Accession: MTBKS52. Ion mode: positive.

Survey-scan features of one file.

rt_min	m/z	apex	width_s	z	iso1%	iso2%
0.72	441.877	7.2e1	4	-	-	-
0.72	611.881	7.0e1	4	-	-	-
0.72	610.887	6.9e1	3	-	-	-
0.72	555.856	6.6e1	3	-	-	-
0.72	496.902	5.6e1	3	-	-	-
0.72	451.904	5.1e1	3	-	-	-
0.72	674.816	4.8e1	4	-	-	-
0.72	298.939	4.6e1	3	-	-	-
0.72	300.905	4.2e1	3	-	-	-
0.72	868.825	3.9e1	4	-	-	-
0.72	149.955	3.5e1	3	-	-	-
0.72	297.947	3.5e1	3	-	-	-
0.72	123.041	3.3e1	5	-	-	-
0.72	753.848	3.3e1	3	-	-	-
0.72	152.037	3.3e1	4	-	-	-
0.72	116.988	3.2e1	4	-	-	-
0.72	728.850	3.1e1	3	-	-	-
0.72	117.949	3.0e1	4	-	-	-
0.72	867.823	2.9e1	4	-	-	-
0.72	698.874	2.8e1	3	-	-	-
0.72	130.022	2.7e1	4	-	-	-
0.72	153.034	2.5e1	4	-	-	-
0.72	368.876	2.4e1	3	-	-	-
0.72	637.805	2.3e1	4	-	-	-
0.72	814.808	2.1e1	2	-	-	-
0.73	269.948	7.9e1	4	-	-	-
0.73	443.873	5.3e1	3	-	-	-
0.73	645.856	5.2e1	4	-	-	-
0.73	785.806	4.2e1	4	1	78	-
0.73	327.898	3.9e1	4	-	-	-
0.73	482.856	3.9e1	3	-	-	-
0.73	105.005	3.8e1	5	-	-	-
0.73	301.902	3.7e1	3	1	30	-
0.73	133.001	3.4e1	4	-	-	-
0.73	265.934	3.3e1	4	-	-	-
0.73	497.899	3.2e1	4	-	-	-
0.73	985.787	2.0e1	3	-	-	-
0.74	255.946	7.3e1	4	-	-	-
0.83	167.025	7.1e1	3	-	-	-
0.83	166.915	6.5e1	2	-	-	-
0.84	448.761	4.8e1	3	-	-	-
0.84	176.894	3.8e1	5	-	-	-
0.84	116.036	3.6e1	4	-	-	-
0.85	544.726	5.4e1	2	-	-	-
0.85	304.150	4.1e1	4	-	-	-
0.85	133.063	3.7e1	8	-	-	-
0.85	120.066	6.8e1	7	-	-	-
0.85	131.055	6.7e1	3	-	-	-
0.85	149.067	6.6e1	5	-	-	-
0.85	176.106	6.5e1	3	-	-	-
0.85	298.992	5.4e1	3	-	-	-
0.85	570.830	2.1e1	3	-	-	-
0.86	203.053	5.2e1	4	-	-	-
0.88	304.157	3.8e1	3	-	-	-
0.91	193.069	5.7e1	3	-	-	-
0.92	106.052	5.0e1	3	-	-	-
0.92	324.060	4.6e1	3	-	-	-
0.92	708.216	3.6e1	3	-	-	-
0.92	189.044	3.3e1	4	-	-	-
0.92	1570.464	2.9e1	2	-	-	-
0.93	136.062	8.3e1	2	-	-	-
0.93	152.058	5.4e1	2	-	-	-
0.93	991.298	5.3e1	3	-	-	-
0.93	109.029	5.3e1	3	-	-	-
0.93	187.107	5.2e1	3	-	-	-
0.93	322.087	4.5e1	4	-	-	-
0.93	664.706	3.3e1	2	-	-	-
0.93	115.040	3.2e1	5	-	-	-
0.93	231.099	2.7e1	3	-	-	-
0.94	712.191	4.7e1	3	-	-	-
0.94	835.759	4.6e1	3	-	-	-
0.94	1579.995	4.2e1	2	-	-	-
0.94	1920.575	3.0e1	3	-	-	-
0.94	1178.365	2.9e1	3	-	-	-
0.95	448.171	8.1e1	5	-	-	-
0.95	1578.968	7.1e1	3	-	-	-
0.95	643.160	6.9e1	3	-	-	-
0.95	738.145	6.8e1	3	-	-	-
0.95	381.548	6.7e1	4	-	-	-
0.95	1409.430	5.6e1	3	-	-	-
0.95	576.092	5.4e1	3	-	-	-
0.95	696.716	4.4e1	3	-	-	-
0.95	525.656	3.6e1	2	-	-	-
0.95	381.634	3.4e1	4	-	-	-
0.95	475.177	3.3e1	3	-	-	-
0.96	455.116	5.9e1	2	-	-	-
0.96	477.175	3.1e1	5	-	-	-
0.96	558.086	3.0e1	10	-	-	-
0.96	1140.253	2.7e1	7	-	-	-
0.96	1201.240	8.4e1	3	1	51	-
0.96	247.047	7.8e1	7	-	-	-
0.96	805.188	4.7e1	4	-	-	-
0.96	304.154	3.5e1	7	-	-	-
0.97	241.154	3.3e1	3	-	-	-
0.97	385.088	3.1e1	9	-	-	-
0.97	143.035	3.0e1	2	-	-	-
0.97	836.129	2.8e1	4	-	-	-
0.97	354.105	2.6e1	5	-	-	-
0.98	175.115	4.6e1	8	-	-	-
0.98	133.058	2.8e1	7	-	-	-
0.98	1583.281	2.2e1	3	-	-	-
0.98	927.203	1.7e1	4	-	-	-
0.99	280.947	6.2e1	4	-	-	-
0.99	1239.191	4.6e1	6	-	-	-
0.99	243.996	4.1e1	3	-	-	-
0.99	965.157	3.1e1	3	-	-	-
0.99	1185.239	2.6e1	6	-	-	-
0.99	106.046	2.2e1	5	-	-	-
1.00	1208.162	1.5e1	4	-	-	-
1.01	455.010	5.2e1	7	-	-	-
1.01	102.055	3.0e1	12	-	-	-
1.01	553.063	3.0e1	4	-	-	-
1.01	105.110	1.5e1	3	-	-	-
1.02	165.055	5.0e1	6	-	-	-
1.02	861.112	3.4e1	7	-	-	-
1.02	708.211	1.8e1	3	1	72	-
1.02	169.016	2.0e1	2	-	-	-
1.02	652.928	2.0e1	3	-	-	-
1.03	1141.247	3.0e1	4	-	-	-
1.03	133.062	2.6e1	6	-	-	-
1.03	494.018	2.3e1	4	-	-	-
1.03	1337.147	1.7e1	4	-	-	-
1.04	843.129	3.3e1	5	-	-	-
1.05	837.112	5.7e1	6	-	-	-
1.05	1065.289	4.9e1	4	-	-	-
1.05	836.115	4.3e1	5	-	-	-
1.06	325.116	5.1e1	4	-	-	-
1.06	366.107	4.7e1	3	-	-	-
1.06	775.138	2.6e1	4	-	-	-
1.06	335.063	2.6e1	5	-	-	-
1.07	396.035	6.5e1	6	-	-	-
1.07	739.147	5.6e1	9	-	-	-
1.07	576.095	4.3e1	6	-	-	-
1.07	495.014	3.8e1	15	-	-	-
1.07	433.022	2.6e1	8	-	-	-
1.07	460.201	2.4e1	2	-	-	-
1.07	874.071	2.3e1	3	-	-	-
1.07	486.025	1.9e1	6	-	-	-
1.08	247.046	4.2e1	4	-	-	-
1.09	275.996	5.0e1	10	-	-	-
1.09	499.112	2.5e1	8	-	-	-
1.09	805.164	2.2e1	3	-	-	-
1.09	306.002	1.5e1	6	-	-	-
1.09	613.148	1.5e1	4	-	-	-
1.10	106.050	2.2e1	3	-	-	-
1.11	105.113	1.9e1	5	-	-	-
1.11	141.962	1.6e1	6	-	-	-
1.13	476.161	3.7e1	6	-	-	-
1.13	230.995	2.9e1	4	-	-	-
1.13	145.051	2.6e1	4	-	-	-
1.13	553.040	1.5e1	4	-	-	-
1.14	837.123	2.2e1	8	-	-	-
1.15	127.042	4.4e1	14	-	-	-
1.15	859.101	2.4e1	4	-	-	-
1.17	247.043	4.3e1	10	-	-	-
1.17	738.144	2.7e1	3	-	-	-
1.17	531.061	2.5e1	6	-	-	-
1.17	264.023	2.0e1	9	-	-	-
1.17	150.066	2.0e1	3	-	-	-
1.18	157.013	3.1e1	4	-	-	-
1.18	106.054	1.7e1	4	-	-	-
1.19	396.035	4.6e1	7	-	-	-
1.20	242.995	2.7e1	3	-	-	-
1.20	133.038	1.7e1	6	-	-	-
1.21	261.045	3.1e1	6	-	-	-
1.21	115.039	2.0e1	14	-	-	-
1.22	543.128	7.3e1	6	-	-	-
1.22	134.041	3.9e1	5	-	-	-
1.22	165.057	3.6e1	12	-	-	-
1.22	150.062	2.8e1	5	-	-	-
1.23	490.184	2.7e1	6	-	-	-
1.23	397.038	2.5e1	5	-	-	-
1.23	113.967	1.6e1	8	-	-	-
1.24	276.118	6.1e1	5	-	-	-
1.25	325.041	6.3e1	4	-	-	-
1.26	490.172	2.7e1	4	-	-	-
1.27	495.023	3.3e1	5	-	-	-
1.27	448.169	1.9e1	5	-	-	-
1.28	384.081	1.7e1	5	-	-	-
1.29	127.038	3.7e1	19	-	-	-
1.29	589.068	3.0e1	4	-	-	-
1.29	141.959	2.8e1	12	-	-	-
1.30	174.075	3.0e1	2	-	-	-
1.30	134.045	2.5e1	8	-	-	-
1.31	514.126	6.1e1	4	-	-	-
1.31	543.115	6.0e1	5	-	-	-
1.32	136.061	7.9e1	5	-	-	-
1.32	356.150	6.1e1	3	-	-	-
1.32	189.039	2.6e1	10	-	-	-
1.32	544.068	1.8e1	6	-	-	-
1.33	102.056	1.6e1	3	-	-	-
1.33	101.025	1.6e1	6	-	-	-
1.34	365.102	5.0e1	4	-	-	-
1.34	123.047	4.8e1	22	-	-	-
1.35	185.009	8.6e1	6	-	-	-
1.35	451.035	2.9e1	4	-	-	-
1.36	139.004	3.4e1	6	-	-	-
1.36	588.071	1.6e1	6	-	-	-
1.37	275.997	2.7e1	3	-	-	-
1.38	263.017	5.7e1	6	-	-	-
1.40	396.034	2.3e1	5	-	-	-
1.41	165.056	6.6e1	5	-	-	-
1.41	113.967	1.6e1	5	-	-	-
1.42	261.053	2.3e1	7	-	-	-
1.44	157.012	3.3e1	10	-	-	-
1.44	158.965	2.1e1	13	-	-	-
1.45	115.040	2.0e1	10	-	-	-
1.45	134.046	1.8e1	7	-	-	-
1.45	175.025	1.6e1	5	-	-	-
1.47	452.996	2.3e1	2	-	-	-
1.47	185.004	2.1e1	4	-	-	-
1.48	308.087	3.2e1	3	-	-	-
1.49	143.034	6.4e1	5	-	-	-
1.49	125.024	6.3e1	4	-	-	-
1.49	449.976	6.1e1	5	-	-	-
1.50	113.025	6.7e1	5	-	-	-
1.50	141.018	6.5e1	3	-	-	-
1.50	227.016	6.1e1	4	-	-	-
1.50	405.978	5.6e1	4	-	-	-
1.50	123.007	2.4e1	4	-	-	-
1.50	187.026	1.8e1	4	-	-	-
1.50	113.962	1.6e1	5	-	-	-
1.51	148.060	5.5e1	5	-	-	-
1.51	450.989	5.3e1	3	-	-	-
1.51	247.129	4.2e1	3	-	-	-
1.51	461.967	2.9e1	6	-	-	-
1.51	243.998	2.9e1	3	-	-	-
1.51	147.078	2.8e1	8	-	-	-
1.51	187.015	1.8e1	4	-	-	-
1.51	187.110	3.4e1	5	-	-	-
1.51	442.981	2.0e1	4	-	-	-
1.51	116.069	1.6e1	6	-	-	-
1.52	111.009	7.4e1	4	-	-	-
1.52	157.015	6.0e1	5	-	-	-
1.52	589.062	5.9e1	5	-	-	-
1.52	147.031	3.6e1	5	-	-	-
1.52	189.124	3.3e1	4	-	-	-
1.52	193.035	1.7e1	4	-	-	-
1.53	215.016	4.3e1	3	-	-	-
1.54	406.142	4.3e1	4	-	-	-
1.54	201.959	2.6e1	6	-	-	-
1.54	588.060	2.5e1	3	-	-	-
1.55	263.009	1.9e1	5	-	-	-
1.56	673.177	8.4e1	5	-	-	-
1.56	127.041	1.8e1	3	-	-	-
1.56	115.040	1.7e1	5	-	-	-
1.58	113.967	2.7e1	6	-	-	-
1.59	141.958	3.3e1	14	-	-	-
1.59	396.039	2.2e1	3	-	-	-
1.61	348.074	3.6e1	5	-	-	-
1.61	382.090	1.9e1	4	-	-	-
1.62	524.203	3.4e1	5	-	-	-
1.62	128.954	2.0e1	8	-	-	-
1.62	127.038	1.7e1	8	-	-	-
1.64	182.079	4.8e1	3	-	-	-
1.65	275.996	3.1e1	10	-	-	-
1.65	121.068	1.7e1	5	-	-	-
1.66	228.966	3.1e1	6	-	-	-
1.67	124.048	1.7e1	4	-	-	-
1.69	148.060	2.5e1	6	-	-	-
1.69	128.951	2.1e1	9	-	-	-
1.70	129.022	1.9e1	4	-	-	-
1.71	113.963	1.9e1	4	-	-	-
1.71	396.039	1.7e1	4	-	-	-
1.71	277.042	1.6e1	6	-	-	-
1.72	141.961	4.8e1	18	-	-	-
1.72	127.042	1.8e1	7	-	-	-
1.73	130.968	2.1e1	4	-	-	-
1.74	147.043	1.9e1	2	-	-	-
1.74	143.965	1.6e1	6	-	-	-
1.76	158.962	3.8e1	13	-	-	-
1.78	275.986	2.1e1	4	-	-	-
1.80	348.077	3.9e1	4	-	-	-
1.80	190.069	2.8e1	5	-	-	-
1.81	166.060	7.2e1	11	-	-	-
1.81	121.063	4.4e1	6	-	-	-
1.82	556.141	7.0e1	4	-	-	-
1.82	190.073	3.6e1	4	-	-	-
1.83	697.068	4.2e1	3	-	-	-
1.83	331.057	3.3e1	3	-	-	-
1.83	148.059	2.7e1	4	-	-	-
1.84	816.271	5.0e1	4	-	-	-
1.87	241.158	6.0e1	5	-	-	-
1.87	290.981	4.4e1	4	-	-	-
1.87	217.951	2.2e1	4	-	-	-
1.88	289.970	7.2e1	5	-	-	-
1.88	524.193	6.1e1	5	-	-	-
1.89	189.959	4.2e1	5	-	-	-
1.89	137.076	3.8e1	4	-	-	-
1.89	213.124	1.6e1	4	-	-	-
1.89	304.156	1.5e1	4	-	-	-
1.89	298.566	7.0e1	4	-	-	-
1.89	119.049	6.1e1	4	-	-	-
1.89	275.563	6.0e1	3	-	-	-
1.89	219.132	4.1e1	3	-	-	-
1.89	623.175	2.0e1	3	-	-	-
1.90	152.059	5.7e1	4	-	-	-
1.90	247.130	3.1e1	5	-	-	-
1.90	213.989	2.6e1	8	-	-	-
1.90	279.097	1.5e1	4	-	-	-
1.91	241.155	6.7e1	13	-	-	-
1.91	221.090	3.0e1	4	-	-	-
1.92	189.124	4.1e1	5	-	-	-
1.93	142.050	2.7e1	4	-	-	-
1.93	430.145	1.8e1	4	-	-	-
1.94	169.016	3.1e1	6	-	-	-
1.94	116.070	1.7e1	5	-	-	-
1.96	260.156	5.1e1	4	-	-	-
1.96	462.246	4.3e1	4	-	-	-
2.00	219.135	5.4e1	4	-	-	-
2.02	702.113	1.6e1	3	-	-	-
2.03	116.072	4.6e1	3	-	-	-
2.03	474.223	3.6e1	3	-	-	-
2.03	516.226	2.8e1	2	-	-	-
2.03	252.107	1.5e1	4	-	-	-
2.05	133.106	7.9e1	4	-	-	-
2.05	258.141	3.5e1	6	-	-	-
2.05	193.125	2.3e1	3	-	-	-
2.06	186.078	2.2e1	6	-	-	-
2.07	613.161	1.8e1	6	-	-	-
2.10	130.970	4.2e1	13	-	-	-
2.10	239.102	3.3e1	4	-	-	-
2.11	141.960	4.6e1	5	-	-	-
2.11	221.090	2.4e1	3	-	-	-
2.11	348.066	2.0e1	4	-	-	-
2.11	326.187	2.0e1	5	-	-	-
2.11	261.147	5.6e1	2	-	-	-
2.11	347.110	2.6e1	4	-	-	-
2.12	184.062	4.7e1	4	-	-	-
2.15	158.002	1.9e1	4	-	-	-
2.16	307.080	3.0e1	6	-	-	-
2.16	203.141	3.0e1	5	-	-	-
2.19	141.958	4.3e1	7	-	-	-
2.20	221.093	2.9e1	3	-	-	-
2.20	145.051	2.2e1	4	-	-	-
2.20	186.956	2.0e1	5	-	-	-
2.21	158.960	5.9e1	6	-	-	-
2.21	481.105	5.4e1	3	-	-	-
2.21	203.083	4.4e1	3	-	-	-
2.21	208.066	2.1e1	4	-	-	-
2.22	568.130	5.6e1	4	-	-	-
2.22	141.961	5.6e1	8	-	-	-
2.23	128.950	3.8e1	7	-	-	-
2.24	574.125	2.5e1	6	-	-	-
2.26	269.117	4.6e1	4	-	-	-
2.27	358.206	2.3e1	4	-	-	-
2.27	206.106	1.8e1	4	-	-	-
2.28	491.198	3.9e1	3	-	-	-
2.28	335.134	3.9e1	5	-	-	-
2.28	160.073	2.7e1	4	-	-	-
2.28	151.096	2.3e1	4	-	-	-
2.28	279.102	2.1e1	4	-	-	-
2.28	323.069	2.7e1	3	-	-	-
2.29	209.043	2.1e1	4	-	-	-
2.30	538.123	7.2e1	3	-	-	-
2.30	374.210	1.5e1	2	-	-	-
2.31	356.019	2.7e1	6	-	-	-
2.31	253.127	2.3e1	5	-	-	-
2.31	141.056	1.6e1	3	-	-	-
2.31	109.029	1.6e1	3	-	-	-
2.33	189.124	8.3e1	2	-	-	-
2.33	388.221	5.6e1	3	-	-	-
2.35	283.131	7.5e1	3	-	-	-
2.35	141.959	4.4e1	22	-	-	-
2.35	116.071	1.8e1	4	-	-	-
2.36	139.039	2.6e1	5	-	-	-
2.37	215.142	3.5e1	5	-	-	-
2.37	271.078	3.3e1	5	-	-	-
2.38	314.188	3.2e1	3	-	-	-
2.38	374.101	3.0e1	5	-	-	-
2.39	218.158	1.5e1	3	-	-	-
2.41	215.138	3.7e1	6	-	-	-
2.42	130.967	4.7e1	45	-	-	-
2.42	305.126	4.6e1	4	-	-	-
2.42	179.051	3.2e1	6	-	-	-
2.42	158.005	1.6e1	13	-	-	-
2.43	321.099	5.1e1	3	-	-	-
2.43	328.198	4.0e1	3	-	-	-
2.44	169.051	3.9e1	4	-	-	-
2.44	121.083	2.2e1	3	-	-	-
2.45	334.164	2.2e1	4	-	-	-
2.46	113.965	5.7e1	32	-	-	-
2.46	138.058	1.8e1	3	-	-	-
2.49	116.072	3.6e1	4	-	-	-
2.50	128.953	4.4e1	32	-	-	-
2.51	180.085	1.6e1	3	-	-	-
2.53	318.167	2.2e1	4	-	-	-
2.55	103.054	5.9e1	3	-	-	-
2.55	131.051	8.6e1	3	-	-	-
2.55	331.193	2.1e1	4	-	-	-
2.56	745.374	6.5e1	4	-	-	-
2.56	452.162	3.3e1	8	-	-	-
2.57	338.101	3.9e1	6	-	-	-
2.58	565.152	5.2e1	4	-	-	-
2.59	179.067	5.9e1	3	-	-	-
2.60	137.059	7.3e1	2	-	-	-
2.60	344.086	5.3e1	3	-	-	-
2.60	434.157	7.2e1	5	-	-	-
2.61	338.105	5.7e1	8	-	-	-
2.61	311.124	4.5e1	3	-	-	-
